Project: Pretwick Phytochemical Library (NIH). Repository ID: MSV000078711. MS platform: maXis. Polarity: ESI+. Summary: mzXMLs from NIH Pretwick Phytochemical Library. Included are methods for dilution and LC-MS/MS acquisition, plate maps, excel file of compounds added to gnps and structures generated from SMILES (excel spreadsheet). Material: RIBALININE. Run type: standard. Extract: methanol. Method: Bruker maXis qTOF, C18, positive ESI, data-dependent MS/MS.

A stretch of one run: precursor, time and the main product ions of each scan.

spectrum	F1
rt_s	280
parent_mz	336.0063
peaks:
> 304.0963  100
> 238.0460  98
> 239.0513  68
> 207.0697  55
> 304.1231  53
> 137.9716  43
> 271.0891  41
> 253.0741  36
> 252.0271  35
> 223.1035  34
> 305.0922  33
> 318.0656  31
> 275.0918  29
> 240.9074  26
> 160.8145  10
> 304.2585  8

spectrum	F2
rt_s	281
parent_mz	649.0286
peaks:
> 336.1199  100
> 337.1304  21
> 238.0475  15
> 198.8447  12
> 550.7833  11
> 337.0650  10
> 587.0955  10
> 369.0805  10
> 128.0413  9
> 197.0218  9
> 285.0035  9
> 372.8597  9
> 395.1512  9
> 228.9712  9
> 305.0957  9
> 499.8222  8
> 135.0024  8
> 369.1722  8

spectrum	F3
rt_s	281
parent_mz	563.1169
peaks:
> 336.1209  100
> 337.1217  28
> 238.0491  23
> 338.1271  8
> 304.0944  8
> 252.0660  7
> 239.0517  6
> 318.9252  6
> 181.8221  6
> 339.1473  5
> 250.1696  5
> 278.8808  5
> 336.1959  5
> 212.0396  5
> 289.9607  5
> 383.8351  5
> 436.9606  5
> 325.8758  5

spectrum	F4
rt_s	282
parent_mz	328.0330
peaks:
> 142.0657  100
> 256.0999  61
> 283.1225  55
> 257.1058  43
> 271.1229  41
> 144.0810  31
> 157.0759  20
> 166.0651  19
> 269.1062  18
> 281.1076  18
> 268.0994  16
> 284.1275  13
> 130.0654  13
> 272.1244  11
> 282.1154  11
> 158.0832  11
> 167.0737  11
> 255.0928  9

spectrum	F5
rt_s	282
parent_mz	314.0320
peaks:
> 226.0481  100
> 231.0516  100
> 211.0259  77
> 246.0733  76
> 200.0713  70
> 213.0806  42
> 228.1027  40
> 185.0461  32
> 216.0649  30
> 188.0336  30
> 216.0310  28
> 201.0685  19
> 217.0298  17
> 227.0563  15
> 247.0762  15
> 170.0613  14
> 198.0538  14
> 168.0449  13

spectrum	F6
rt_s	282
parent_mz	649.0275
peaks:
> 336.1193  100
> 337.1241  34
> 238.0500  13
> 153.1051  9
> 224.8966  8
> 204.9244  8
> 335.9550  8
> 107.9677  7
> 264.8338  7
> 253.0613  7
> 238.8974  7
> 281.1825  7
> 251.2220  7
> 328.9873  7
> 129.0997  6
> 145.1077  6
> 197.7683  6
> 305.3007  6

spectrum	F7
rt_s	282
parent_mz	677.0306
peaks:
> 350.1251  100
> 351.1278  14
> 293.1021  12
> 294.1094  9
> 107.9677  6
> 248.9872  6
> 258.0054  6
> 336.1301  5
> 283.8051  5
> 197.8464  5
> 352.1388  4
> 335.0764  4
> 182.0874  4
> 351.1752  4
> 260.8488  4
> 322.1213  4
> 344.3128  4
> 359.8399  4

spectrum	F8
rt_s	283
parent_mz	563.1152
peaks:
> 336.1200  100
> 337.1231  44
> 180.8786  20
> 238.0522  16
> 236.1613  14
> 395.8239  14
> 305.0991  14
> 182.9886  13
> 234.0252  13
> 561.3239  13
> 335.8018  13
> 557.2995  13
> 304.0987  13
> 381.8450  13
> 250.1761  12
> 422.7904  12
> 457.8439  11
> 221.9900  10

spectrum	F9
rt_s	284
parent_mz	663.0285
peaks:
> 336.1198  100
> 337.1237  26
> 293.1004  19
> 350.1165  17
> 134.9953  15
> 157.0981  14
> 214.1196  14
> 234.9302  14
> 209.9088  12
> 306.1423  12
> 352.0856  11
> 361.0110  11
> 601.0754  11
> 267.0439  11
> 495.1606  11
> 515.0964  11
> 267.9326  11
> 290.8965  10

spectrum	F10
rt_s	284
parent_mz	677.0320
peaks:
> 350.1239  100
> 351.1216  24
> 293.1123  21
> 452.9423  13
> 280.0887  12
> 119.9355  11
> 353.1021  11
> 246.1030  11
> 253.9326  11
> 285.1779  11
> 385.0991  10
> 312.1054  10
> 368.1391  10
> 231.1324  9
> 294.0996  9
> 352.9825  9
> 565.1779  9
> 451.0847  9

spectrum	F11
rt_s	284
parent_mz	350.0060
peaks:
> 297.1227  100
> 252.0932  58
> 250.0749  56
> 227.0589  42
> 315.1472  42
> 217.0301  41
> 239.0942  40
> 230.0746  35
> 284.1403  35
> 265.1122  34
> 348.2012  34
> 250.1756  33
> 298.1203  33
> 170.8316  32
> 263.0262  30
> 299.7824  30
> 282.0875  28
> 281.0922  15

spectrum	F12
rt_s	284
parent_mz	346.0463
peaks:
> 266.0837  100
> 296.1285  82
> 281.1039  80
> 260.0934  68
> 249.0748  68
> 280.0948  68
> 239.0922  58
> 231.0537  55
> 227.0551  52
> 238.0804  49
> 213.0396  43
> 265.1043  41
> 245.0629  41
> 250.0865  41
> 222.0887  38
> 264.1013  36
> 328.1557  32
> 252.0919  31

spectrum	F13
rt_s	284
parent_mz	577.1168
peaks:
> 250.1797  100
> 350.1280  57
> 351.1246  38
> 167.0728  27
> 251.1998  25
> 251.1736  25
> 292.8687  23
> 168.9172  22
> 418.8095  20
> 436.8603  20
> 473.7058  19
> 103.0573  18
> 342.8664  18
> 520.1544  18
> 116.9787  18
> 132.9887  16
> 253.0422  16
> 342.9143  15

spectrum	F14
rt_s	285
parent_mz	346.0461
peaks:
> 296.1263  100
> 224.0671  90
> 264.0999  77
> 280.0971  77
> 328.1521  62
> 266.0820  54
> 252.1019  50
> 260.0891  44
> 281.1066  42
> 255.1202  36
> 216.0617  34
> 210.0502  34
> 227.0569  32
> 239.0923  32
> 214.0876  29
> 253.0644  29
> 225.0717  28
> 96.9890  28

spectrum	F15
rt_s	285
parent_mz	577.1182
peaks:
> 250.1754  100
> 251.1765  38
> 128.1201  31
> 350.9364  29
> 195.0042  24
> 217.0594  24
> 250.9097  24
> 267.0570  24
> 351.1307  23
> 218.9608  22
> 251.1525  22
> 204.8474  21
> 301.1521  21
> 249.0280  21
> 249.9585  20
> 283.0946  20
> 405.8250  19
> 222.7407  18

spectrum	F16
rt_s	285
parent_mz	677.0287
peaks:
> 350.1243  100
> 336.1181  59
> 654.9652  38
> 491.1607  31
> 352.1230  30
> 373.2789  30
> 343.0729  29
> 351.1303  29
> 293.1072  28
> 436.2408  27
> 354.8884  26
> 471.9964  19
> 301.0934  18
> 365.1143  12
> 297.8902  12
> 295.2613  8
> 225.1353  4

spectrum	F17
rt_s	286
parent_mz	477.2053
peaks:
> 250.1771  100
> 260.9034  23
> 190.1900  21
> 250.0812  18
> 427.0981  18
> 101.9471  17
> 149.0175  17
> 235.8738  17
> 263.1586  16
> 381.0635  16
> 296.9771  15
> 363.2381  13
> 421.2815  13
> 252.0901  8
> 379.0033  6
> 235.1011  5
> 264.8596  5
> 286.3354  4

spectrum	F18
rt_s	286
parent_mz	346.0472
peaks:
> 296.1303  100
> 260.0913  79
> 280.0961  77
> 266.0803  58
> 249.0747  56
> 252.1032  54
> 250.0843  48
> 281.1013  47
> 264.1024  43
> 227.0584  39
> 224.0702  34
> 245.0692  33
> 214.0908  30
> 228.0596  28
> 244.0544  28
> 328.1553  27
> 282.1112  27
> 216.0682  24

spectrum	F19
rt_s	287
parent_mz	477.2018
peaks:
> 250.1778  100
> 251.1808  37
> 278.0940  15
> 210.8356  15
> 109.1019  14
> 304.9496  13
> 267.1059  12
> 263.1587  11
> 222.9370  10
> 226.9488  10
> 394.0599  10
> 252.1124  10
> 235.1012  9
> 475.3016  9
> 169.9692  8
> 258.9910  8
> 457.8439  8
> 341.1662  8

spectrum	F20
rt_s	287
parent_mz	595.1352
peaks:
> 368.1437  100
> 408.3310  42
> 369.1410  40
> 262.9005  36
> 539.3294  35
> 350.1354  32
> 312.6720  30
> 386.1390  29
> 412.7750  27
> 336.1331  27
> 265.1805  26
> 264.0441  25
> 338.1291  25
> 265.0995  23
> 354.1204  23
> 488.7783  23
> 395.8318  23
> 365.1335  20

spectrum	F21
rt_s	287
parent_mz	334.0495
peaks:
> 192.0662  100
> 258.1071  47
> 252.0266  46
> 191.0582  45
> 248.1181  29
> 190.0534  28
> 116.0550  27
> 181.0982  26
> 258.1493  26
> 178.0577  24
> 204.0638  24
> 259.1287  24
> 226.0861  23
> 170.0237  23
> 202.0493  23
> 189.0363  22
> 216.0696  22
> 105.0327  22

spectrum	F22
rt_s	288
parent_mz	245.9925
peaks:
> 216.0290  100
> 188.0366  42
> 231.0550  31
> 160.0403  28
> 232.0553  20
> 161.0441  17
> 156.0436  14
> 132.0440  12
> 202.0568  12
> 140.9730  11
> 132.0608  11
> 189.0427  11
> 183.0397  10
> 184.0444  10
> 104.0523  9
> 102.0375  9
> 123.0065  9
> 162.0408  9

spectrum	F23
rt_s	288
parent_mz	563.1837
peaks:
> 250.1779  100
> 252.0252  68
> 267.0468  65
> 251.1793  27
> 253.0253  24
> 268.0577  21
> 336.1152  17
> 266.0414  10
> 471.5123  9
> 231.8168  9
> 238.0337  9
> 373.1409  8
> 336.1519  8
> 434.8452  8
> 270.0414  8
> 229.1307  8
> 257.1141  8
> 410.4933  8

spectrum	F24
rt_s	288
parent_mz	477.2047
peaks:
> 250.1773  100
> 251.1763  39
> 252.1913  30
> 135.1179  27
> 260.0682  24
> 347.9525  24
> 252.0220  21
> 266.0432  19
> 323.0112  19
> 158.9621  17
> 284.1438  17
> 265.7608  15
> 429.2974  15
> 262.9681  14
> 282.0040  14
> 200.9832  14
> 219.9957  14
> 315.8154  12

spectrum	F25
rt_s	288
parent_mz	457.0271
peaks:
> 310.9843  100
> 325.0175  50
> 198.0931  49
> 195.0988  47
> 299.7411  47
> 174.9718  46
> 293.9734  46
> 323.9945  46
> 394.8463  44
> 376.0064  42
> 136.0821  41
> 305.0190  41
> 320.9901  41
> 455.2369  40
> 392.0316  38
> 296.0039  37
> 250.1757  36
> 267.8968  36

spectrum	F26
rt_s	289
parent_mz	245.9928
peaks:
> 231.0521  100
> 216.0291  98
> 188.0353  41
> 132.0433  13
> 232.0559  13
> 160.0391  11
> 156.0449  10
> 217.0368  10
> 184.0411  9
> 164.0332  7
> 189.0371  7
> 202.0475  7
> 104.0520  6
> 212.0309  5
> 174.0543  5
> 106.0099  4
> 203.0609  4
> 183.0275  4

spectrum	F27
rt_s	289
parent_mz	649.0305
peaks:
> 267.0507  100
> 252.0273  61
> 336.1206  49
> 268.0554  21
> 253.0312  10
> 238.0464  8
> 337.1228  8
> 266.0433  7
> 285.0635  3

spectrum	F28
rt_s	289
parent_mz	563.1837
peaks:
> 250.1776  100
> 252.0271  89
> 267.0489  47
> 251.1793  38
> 336.1205  32
> 268.0531  23
> 266.0415  17
> 269.0556  14
> 337.1202  13
> 151.1731  11
> 514.6949  11
> 335.9550  10
> 253.0250  9
> 249.8516  9
> 247.0690  9
> 233.8030  8
> 221.1338  8
> 285.0618  8

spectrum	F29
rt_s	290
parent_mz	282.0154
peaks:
> 252.0660  100
> 225.0462  49
> 267.1046  27
> 213.0696  24
> 240.1019  23
> 180.0444  22
> 225.0727  22
> 197.0502  22
> 210.0936  21
> 196.0386  21
> 158.0626  20
> 133.1013  20
> 253.0637  20
> 148.0837  19
> 242.0703  19
> 167.0780  19
> 185.0487  19
> 99.1293  19

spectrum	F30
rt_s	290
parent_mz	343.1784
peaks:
> 240.2319  100
> 241.2358  18
> 142.9984  17
> 296.1547  14
> 307.9948  14
> 227.0567  13
> 183.1758  11
> 300.9865  11
> 212.1845  11
> 282.1378  11
> 256.0208  10
> 192.9752  10
> 272.1190  10
> 191.9977  10
> 243.8665  10
> 264.0991  9
> 289.9945  9
> 165.1670  8
